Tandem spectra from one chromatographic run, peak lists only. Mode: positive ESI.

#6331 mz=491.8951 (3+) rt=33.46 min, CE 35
296.1916:2 324.0817:8 378.2938:4 411.3745:10 518.0677:2 566.9539:100 616.3415:4

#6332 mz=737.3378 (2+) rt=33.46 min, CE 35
567.1790:17 567.9677:3 616.7344:5 679.8725:14 680.5273:6 688.8683:4 719.7254:3 720.4118:3 728.7840:100 729.5446:14

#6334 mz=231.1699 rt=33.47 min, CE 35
71.9066:100 131.9690:52 185.0549:61 212.9916:85

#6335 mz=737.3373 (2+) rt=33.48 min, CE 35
567.0702:22 616.6514:6 679.6987:21 688.5617:4 719.7466:8 728.5425:100 1300.6321:3

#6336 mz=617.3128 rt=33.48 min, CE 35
215.1248:3 243.0777:20 357.1605:5 372.1938:28 375.2062:8 457.2410:18 467.3002:4 485.2358:100 567.5050:3 599.3210:11 600.3958:13

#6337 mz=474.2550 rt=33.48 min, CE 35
197.1277:7 214.1386:10 225.1455:3 243.0912:35 261.0897:36 326.1563:10 343.1285:100 375.3064:7 386.9800:3 411.3064:10 439.1866:32 456.2953:82 457.2876:60

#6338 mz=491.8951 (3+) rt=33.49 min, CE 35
296.0475:2 324.1013:6 378.2722:5 411.4240:9 566.9100:100 616.4116:3

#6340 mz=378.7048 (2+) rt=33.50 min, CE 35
208.9403:3 226.1172:9 226.9895:3 251.1840:3 263.1959:70 264.2855:10 296.3615:5 298.1755:2 305.1961:11 312.7123:7 321.3629:66 339.2892:3 340.4406:3 352.3057:2 355.7960:10 356.4200:6 360.9467:11 370.0169:84 370.9341:12 382.1614:4 400.0922:3 476.4633:11 477.4083:8 494.3937:100 495.4252:19 513.2808:19 514.3036:3 609.5307:6

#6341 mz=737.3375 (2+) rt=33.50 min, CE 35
566.8723:39 616.4152:14 679.5067:34 688.4752:7 719.3642:8 720.0124:3 728.4189:100 1300.6222:8

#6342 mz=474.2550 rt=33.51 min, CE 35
197.0903:4 213.9803:11 243.0441:31 244.0534:3 261.0883:30 315.1131:2 325.3274:2 326.1767:10 343.1575:100 375.2396:7 386.8465:2 411.2455:12 439.1426:40 456.2841:78 457.2174:60

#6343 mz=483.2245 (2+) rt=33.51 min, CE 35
150.0992:7 175.0753:7 202.8636:22 260.0859:5 278.1470:7 332.1201:9 382.1720:5 406.2606:29 408.6979:5 436.5415:13 447.3933:15 460.4886:11 465.8254:7 474.5885:32 519.3636:15 532.3183:7 560.1743:32 561.2726:8 634.3766:30 635.5418:6 688.2995:19 745.3046:8 746.4763:7 763.4025:100 764.3928:14 798.5439:4 816.4678:50 817.4387:12

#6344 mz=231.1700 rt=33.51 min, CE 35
71.8794:100 85.9425:3 131.9728:52 185.0813:55 202.8295:7 213.0290:62

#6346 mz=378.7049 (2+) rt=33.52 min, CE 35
209.1481:2 226.1837:14 244.1709:4 251.1869:4 263.1091:65 264.1673:6 296.4357:3 305.3889:13 312.7494:10 313.3898:3 321.3675:58 339.1972:4 355.9128:14 357.1736:3 361.1277:8 364.2281:3 369.8561:51 370.4945:51 400.1868:4 466.4964:3 476.3212:9 477.3878:5 494.3484:100 495.3519:19 513.3154:22 514.3212:4 609.3868:8

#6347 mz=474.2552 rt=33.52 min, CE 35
197.1282:6 214.1335:16 225.1191:3 243.1026:35 261.0976:37 315.1401:3 325.3275:2 326.2128:12 343.2475:100 375.1706:7 386.9947:3 411.3015:12 439.2272:42 456.2958:84 457.2069:65

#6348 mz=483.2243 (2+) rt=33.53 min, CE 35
175.0491:8 203.0078:20 261.1268:4 278.1635:9 332.1320:6 373.3384:6 406.3181:32 408.8740:5 436.5326:16 447.1002:12 447.7955:7 460.2392:7 460.8973:6 465.6971:6 474.6249:43 519.3187:18 532.3586:7 542.2171:4 560.2323:40 634.4069:33 635.3615:4 688.2607:17 745.4023:7 746.6005:5 763.3906:100 764.4337:11 816.4383:58 817.5911:13

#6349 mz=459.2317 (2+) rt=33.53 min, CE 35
147.9980:6 261.1928:5 371.8271:3 372.9128:3 385.6515:9 399.4278:2 441.2654:2 450.2404:12 528.3350:5 657.4414:26 770.4789:100 771.5896:3

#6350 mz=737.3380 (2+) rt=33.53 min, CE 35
517.9332:4 566.9053:39 616.4479:9 679.5585:32 688.4108:5 719.4493:12 720.1577:4 728.4377:100 1300.6188:6

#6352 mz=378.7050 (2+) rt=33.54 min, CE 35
226.1623:12 227.2197:2 244.0840:3 251.2025:4 263.1102:52 264.2031:5 296.3646:2 305.2131:9 305.9699:4 312.6712:8 313.3001:3 321.3687:60 339.3652:5 355.9778:15 357.3414:2 361.0639:9 364.1606:2 369.9995:77 370.8514:8 400.2279:6 466.4099:3 476.3808:9 477.4281:4 494.3760:100 495.4097:13 513.2811:24 514.4054:5 609.4825:7

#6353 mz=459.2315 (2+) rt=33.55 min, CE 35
147.9712:7 261.2402:4 371.8678:2 372.8234:6 385.7334:9 390.1950:3 450.2959:14 528.4075:5 657.4156:24 752.5812:2 770.4693:100 771.4342:6

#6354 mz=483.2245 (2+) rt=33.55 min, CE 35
175.0336:7 202.9364:20 260.2452:4 278.1654:7 332.0762:6 373.2546:3 382.1887:5 406.2371:30 408.8254:5 436.5003:21 447.1820:10 448.0029:7 460.5415:9 465.6798:6 474.6225:30 519.2825:14 532.2718:4 542.2946:6 560.1981:38 561.1067:4 634.3542:26 688.2735:17 745.3889:8 746.3724:6 763.3727:100 764.4643:17 816.4902:48 817.4993:12

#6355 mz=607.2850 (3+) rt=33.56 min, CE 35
245.1447:6 324.1310:2 346.2357:4 376.1703:7 457.2043:4 461.0353:3 475.2316:30 476.2780:7 493.7709:62 526.7637:23 568.7648:7 570.2565:4 588.2881:9 589.3321:2 595.2361:3 691.1512:8 730.8643:3 740.0359:100 789.5054:9 790.1200:2

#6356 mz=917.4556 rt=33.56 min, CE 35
382.2971:2 399.3028:3 483.3859:2 500.3157:5 511.4248:6 528.3768:20 629.5396:9 640.5130:14 657.4351:51 725.5467:2 742.5247:13 753.4354:9 770.4937:31 771.5561:6 788.6007:21 882.5284:4 899.5936:16 900.5400:100 901.5475:2

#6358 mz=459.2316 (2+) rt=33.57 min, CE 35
147.8769:5 261.1907:5 371.8557:3 372.8043:12 385.7212:9 390.2353:2 441.3951:4 450.2795:17 528.4549:6 657.4697:25 770.4973:100 771.5851:4

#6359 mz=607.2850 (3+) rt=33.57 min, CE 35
231.1431:2 244.9954:8 324.1183:3 346.1885:4 358.1592:3 376.2059:9 447.2198:2 457.1760:6 461.1672:2 475.2038:42 476.1671:10 488.0129:2 493.8281:59 526.7038:26 557.8157:2 568.7830:7 570.2717:5 588.3257:13 589.3006:4 595.3829:3 691.1513:10 731.2247:4 740.0606:100 789.6398:11 837.5960:2

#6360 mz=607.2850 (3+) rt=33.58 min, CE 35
324.1674:2 461.1688:5 476.2498:5 488.1556:2 493.9191:70 526.8281:27 568.9344:11 589.2151:3 595.7419:5 690.9904:6 691.7399:4 730.9767:2 740.1306:100 741.0446:6 789.6191:9 828.7027:2

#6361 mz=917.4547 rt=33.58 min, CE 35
382.4283:3 399.4758:3 500.3835:5 511.2809:8 528.4498:25 612.5124:3 629.5505:9 640.5005:16 657.5059:55 700.3123:3 742.5554:11 753.6371:8 770.4976:33 771.6116:6 788.5169:21 882.5539:3 899.7095:38 900.5453:100 901.5771:2

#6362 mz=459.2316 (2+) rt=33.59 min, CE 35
147.9532:8 261.1387:5 371.8359:4 372.9207:26 385.6450:8 390.1837:2 436.4357:3 441.7137:11 450.4901:31 528.3814:8 657.4528:27 658.4877:11 770.5059:100 771.5005:35 772.4424:2

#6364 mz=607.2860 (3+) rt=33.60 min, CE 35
245.0034:3 324.0690:2 461.1412:3 475.2094:4 476.2235:9 493.9462:67 526.8464:24 551.2890:2 568.7526:9 571.2542:2 589.2482:5 595.7275:5 691.1932:10 731.0345:3 740.1348:100 741.0109:5 789.3904:6 790.0283:4

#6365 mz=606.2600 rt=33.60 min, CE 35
231.1056:6 245.0692:18 328.2039:3 346.2362:11 358.1310:7 376.2297:22 439.3696:3 447.2072:6 457.2244:15 475.1628:100 552.3271:4 560.3140:4 570.2061:13 588.3304:31

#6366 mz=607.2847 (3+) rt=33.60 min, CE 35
231.0265:3 245.0313:17 346.1678:10 358.1900:7 376.1780:17 377.1832:2 439.2828:2 447.2943:2 457.1351:13 461.2419:4 475.1653:89 476.2660:19 488.1151:2 493.7650:73 526.7909:20 552.2008:2 560.3802:3 568.8207:8 570.1900:8 571.2935:3 588.2759:27 589.3033:9 595.4488:5 634.5365:2 691.1435:7 731.1259:5 739.9920:100 789.5242:9

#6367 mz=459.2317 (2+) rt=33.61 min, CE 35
148.0351:8 261.1825:4 364.1513:2 371.7874:4 372.9610:55 385.7195:8 386.5088:2 390.2062:3 441.7757:18 450.5610:32 451.4263:3 501.5591:2 528.3932:5 631.4082:3 657.4158:26 658.4952:11 770.4587:100 771.5212:36 772.4579:4

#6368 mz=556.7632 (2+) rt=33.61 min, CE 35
433.7415:33 439.7219:7 448.7634:100 449.4865:2 457.7166:7 466.7304:35 529.8152:3 538.6501:35 765.5133:5 788.6426:13 801.4148:2

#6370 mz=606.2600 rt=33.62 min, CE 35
217.0922:3 231.0423:4 245.0997:21 328.1861:3 346.2529:14 358.1673:6 376.2260:18 439.0931:4 447.2706:5 457.2783:17 475.1778:100 552.2810:4 560.4126:5 570.3301:12 588.3019:34

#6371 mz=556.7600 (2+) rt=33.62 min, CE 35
433.8110:36 439.7724:8 448.7839:100 449.8740:3 457.7181:10 466.7588:36 529.7254:2 533.7068:2 538.6298:32 765.4541:5 788.5914:13 932.5398:3

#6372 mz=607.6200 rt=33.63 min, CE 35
245.0319:5 246.0170:3 324.1929:3 346.1613:3 347.2463:3 376.1420:5 377.2236:5 450.9213:2 457.3873:2 458.2651:6 461.2320:5 475.2175:11 476.2726:36 487.9277:4 493.8192:100 494.5693:4 526.9496:53 541.9702:2 550.9113:2 568.8290:17 571.2585:6 574.8442:4 589.2679:14 595.7090:7

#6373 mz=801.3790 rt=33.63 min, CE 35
245.1149:4 356.2559:6 358.2361:4 369.3382:8 433.3101:50 441.2313:9 469.0922:8 500.4221:4 549.3127:8 562.4183:4 613.3805:15 644.4791:2 662.4368:30 698.5101:11 708.4459:8 719.3637:3 726.4144:83 737.5054:100 783.5089:10

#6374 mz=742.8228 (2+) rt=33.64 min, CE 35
251.2690:4 367.3831:4 407.2587:57 483.2265:6 594.1768:6 599.3323:5 611.3413:28 617.4941:100 622.9880:4 643.4630:10 669.3133:11 722.3961:7 723.3599:10 724.7209:6 725.5427:5 726.6697:4 727.6761:6 728.5915:8 850.4047:5 851.4562:8 868.3515:78 874.5783:10 1050.3013:4 1060.3923:4 1061.4452:5 1077.7699:5 1078.4514:74 1234.7147:48

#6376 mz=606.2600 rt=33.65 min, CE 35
217.0940:2 231.1227:5 245.0293:20 328.1187:2 346.2583:13 358.2580:7 376.1661:19 439.1745:3 447.1846:9 457.2065:18 475.2040:100 552.3805:3 560.4273:4 570.3193:13 588.2978:31

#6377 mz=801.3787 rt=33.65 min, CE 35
245.1589:3 356.2153:7 358.1838:6 369.3203:6 433.2703:49 441.2617:8 469.2287:11 482.4835:2 500.4139:3 544.3120:2 549.4547:8 562.3264:4 595.4012:2 597.4062:2 613.3006:12 662.4174:31 698.4215:9 708.3828:8 726.4224:77 737.4947:100 783.5307:8

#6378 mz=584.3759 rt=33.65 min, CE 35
226.0856:15 340.2444:6 357.2642:100 453.3591:2 456.3896:26 524.4152:5 526.5831:3 534.7573:20 535.6610:4 566.4428:4 567.5458:3 575.0621:4

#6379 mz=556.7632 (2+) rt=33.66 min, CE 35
433.7575:33 439.7622:7 448.7622:100 450.1466:2 457.7374:11 466.7664:40 529.8344:2 533.7744:4 538.7097:34 673.8427:5 765.5043:4 788.5484:17 801.5328:2 963.5994:2

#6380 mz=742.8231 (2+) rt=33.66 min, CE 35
251.0147:5 367.3312:3 368.4503:3 407.3048:58 483.3185:3 594.2650:5 611.2650:26 617.5397:100 643.3804:4 669.4769:9 719.7932:3 722.4667:5 723.3187:12 724.1528:3 724.8218:6 725.5350:4 726.4396:3 727.4511:8 728.5207:8 850.2551:5 851.3133:14 868.2560:75 874.5239:7 1061.4976:6 1078.4241:87 1116.5402:3 1234.6099:43 1337.6868:3

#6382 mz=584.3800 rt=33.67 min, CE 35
226.0832:13 242.1472:2 260.1619:2 340.3621:5 357.2296:100 456.3957:24 475.3953:4 492.8605:4 524.4169:4 526.1714:2 534.2679:5 535.0378:19 535.9386:2 566.4423:4 567.3956:2 575.3782:2

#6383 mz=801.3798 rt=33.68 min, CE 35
245.1540:3 356.2113:5 358.1873:3 369.3115:6 433.3255:46 441.1317:8 469.1904:11 500.3669:3 549.3995:7 562.3744:2 595.2803:2 613.3492:13 662.3992:26 698.4425:8 708.4742:8 719.4791:4 726.3856:75 737.4323:100 783.3904:7

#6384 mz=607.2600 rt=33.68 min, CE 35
217.1418:2 231.1184:4 243.2159:2 245.0336:17 346.1815:11 358.1301:6 376.1750:21 377.2577:3 439.3190:3 447.1229:4 457.1828:14 458.1885:3 475.1877:100 476.2936:17 493.6601:6 526.7160:3 552.3241:3 560.3664:3 570.2723:12 571.2830:3 588.2698:31 589.3614:7

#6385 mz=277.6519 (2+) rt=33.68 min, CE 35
119.9867:31 136.0763:3 182.1025:4 226.1220:3 244.9908:3 254.8778:3 269.1426:10 269.7529:3 310.1700:6 373.3902:3 391.3056:10 407.2735:100 408.3769:14

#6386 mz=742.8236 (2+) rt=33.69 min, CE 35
367.3657:6 398.5007:6 407.2039:67 483.3701:10 497.1643:7 553.5778:8 594.3384:16 611.2841:35 617.4841:100 643.3638:31 669.3829:9 706.7991:7 707.5547:7 716.9717:6 722.9957:10 724.2018:15 725.3299:47 726.5060:13 727.7587:6 728.6320:6 850.5777:6 851.4661:8 852.5484:7 868.3221:69 874.5019:8 1011.8798:5 1078.3884:90 1234.7372:56

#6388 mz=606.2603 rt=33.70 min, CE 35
217.1603:3 231.0835:4 245.0489:19 328.2747:3 346.1906:11 358.1553:7 376.1498:22 377.1701:3 439.2339:3 447.2616:5 457.1805:14 458.2780:3 475.1542:100 476.2166:19 493.5161:6 552.2495:3 560.3267:3 570.2417:12 571.2651:2 588.2990:31 589.2868:7

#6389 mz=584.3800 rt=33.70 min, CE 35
226.1287:11 243.2176:2 260.1856:3 340.3234:7 357.2611:100 453.1812:2 456.3132:22 475.4744:4 492.7950:5 510.2693:2 524.3605:5 526.5596:8 534.8187:31 535.5476:10 566.5256:3 567.4576:3 575.0480:6

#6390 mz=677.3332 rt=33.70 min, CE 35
214.9346:2 316.0845:4 363.1008:2 413.2029:12 429.0638:2 431.1968:9 463.2292:13 476.2389:3 484.1646:6 485.1966:2 494.4192:8 502.3755:13 512.2870:74 530.1976:100 638.1440:5 641.3275:5 658.4949:3 659.3345:18

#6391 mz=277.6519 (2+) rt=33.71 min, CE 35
120.0152:23 136.0768:4 181.9887:2 226.2005:5 245.0227:3 254.6596:5 269.1632:11 310.2521:5 373.3718:4 391.3554:13 407.2919:100 408.3263:15

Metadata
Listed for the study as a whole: food metagenome, blank sample
MS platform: LTQ-FT (Thermo Fisher Scientific)
Sample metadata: food: Cheeses (processed); organism: food metagenome
Data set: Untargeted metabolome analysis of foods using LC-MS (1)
